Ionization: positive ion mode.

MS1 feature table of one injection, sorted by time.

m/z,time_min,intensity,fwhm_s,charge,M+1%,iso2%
658.513,13.94,1.5e1,8,-,-,-
182.966,13.95,5.7e1,7,-,-,-
101.073,13.95,2.8e1,13,-,-,-
619.444,13.95,1.1e1,5,-,-,-
505.251,13.96,6.1e1,10,-,-,-
101.508,13.96,1.4e1,5,-,-,-
614.483,13.96,1.3e1,4,-,-,-
153.961,13.96,1.2e1,4,-,-,-
592.592,13.96,1.2e1,4,-,-,-
101.070,13.97,3.8e1,4,-,-,-
141.987,13.97,2.9e1,2,-,-,-
440.420,13.98,1.1e1,6,-,-,-
447.253,14.00,3.0e1,5,-,-,-
539.194,14.00,2.5e1,4,-,-,-
142.988,14.00,2.1e1,5,-,-,-
125.972,14.00,1.3e1,3,-,-,-
113.016,14.00,4.5e1,67,-,-,-
270.102,14.00,1.6e1,6,-,-,-
156.991,14.00,1.5e1,5,-,-,-
101.504,14.00,1.1e1,3,-,-,-
100.014,14.01,1.9e1,11,-,-,-
548.523,14.01,1.1e1,5,-,-,-
312.260,14.02,2.7e1,8,-,-,-
464.419,14.02,1.4e1,3,-,-,-
795.549,14.02,1.2e1,4,-,-,-
114.016,14.02,1.2e1,3,-,-,-
182.963,14.03,6.3e1,6,-,-,-
452.416,14.03,1.7e1,7,-,-,-
575.421,14.03,1.5e1,8,-,-,-
534.504,14.03,1.1e1,7,-,-,-
490.444,14.03,1.1e1,4,-,-,-
101.009,14.05,1.3e1,11,-,-,-
399.306,14.05,3.2e1,5,-,-,-
165.989,14.05,2.1e1,17,-,-,-
538.523,14.05,1.7e1,4,-,-,-
576.552,14.05,1.6e1,5,-,-,-
478.437,14.06,1.7e1,4,-,-,-
578.561,14.06,1.6e1,5,-,-,-
504.465,14.06,1.1e1,7,-,-,-
480.462,14.07,2.1e1,4,-,-,-
572.504,14.07,1.3e1,3,-,-,-
536.517,14.07,1.2e1,5,-,-,-
564.557,14.07,1.0e1,4,-,-,-
244.887,14.08,1.0e1,3,-,-,-
224.991,14.08,1.0e1,5,-,-,-
524.527,14.09,1.6e1,7,-,-,-
142.990,14.10,2.9e1,9,-,-,-
145.953,14.10,2.8e1,3,-,-,-
101.508,14.10,1.6e1,5,-,-,-
531.377,14.11,2.3e1,4,-,-,-
492.462,14.11,1.5e1,8,-,-,-
186.981,14.12,3.9e1,15,-,-,-
487.370,14.12,3.0e1,4,-,-,-
137.967,14.12,1.8e1,6,-,-,-
178.994,14.12,1.4e1,6,-,-,-
595.606,14.12,1.0e1,6,-,-,-
156.988,14.13,1.9e1,4,-,-,-
284.911,14.13,1.8e1,3,-,-,-
518.472,14.13,1.4e1,8,-,-,-
520.482,14.13,1.2e1,3,-,-,-
141.988,14.14,3.6e1,5,-,-,-
564.545,14.14,1.8e1,8,-,-,-
114.014,14.14,1.0e1,3,-,-,-
172.983,14.14,1.0e1,3,-,-,-
243.886,14.15,4.3e1,3,-,-,-
399.315,14.16,2.8e1,6,-,-,-
552.547,14.16,2.0e1,6,1,45,-
570.446,14.16,1.3e1,5,-,-,-
258.906,14.16,1.1e1,6,-,-,-
399.311,14.16,2.7e1,5,-,-,-
355.287,14.17,3.1e1,4,-,-,-
117.963,14.17,1.7e1,4,-,-,-
524.510,14.18,1.8e1,3,-,-,-
618.592,14.18,1.5e1,7,-,-,-
182.967,14.19,5.7e1,11,-,-,-
140.995,14.19,4.6e1,4,-,-,-
574.544,14.19,1.3e1,6,-,-,-
114.017,14.19,1.2e1,12,-,-,-
508.501,14.19,1.1e1,4,-,-,-
223.990,14.20,4.3e1,20,-,-,-
101.071,14.20,3.5e1,23,-,-,-
620.609,14.20,1.2e1,5,-,-,-
551.518,14.20,1.2e1,3,-,-,-
618.604,14.21,1.6e1,7,-,-,-
524.520,14.21,1.4e1,3,-,-,-
630.571,14.21,1.2e1,6,-,-,-
534.499,14.22,1.4e1,4,-,-,-
140.997,14.23,5.2e1,18,-,-,-
241.889,14.23,2.2e1,11,-,-,-
110.018,14.23,2.2e1,12,-,-,-
454.440,14.23,1.4e1,5,-,-,-
526.529,14.23,1.3e1,6,-,-,-
636.627,14.23,1.1e1,4,-,-,-
141.981,14.24,5.1e1,6,-,-,-
510.509,14.24,1.6e1,7,-,-,-
400.305,14.24,1.6e1,4,-,-,-
284.908,14.25,1.9e1,6,-,-,-
518.478,14.25,1.3e1,4,-,-,-
243.886,14.26,4.7e1,2,-,-,-
492.464,14.26,2.1e1,5,-,-,-
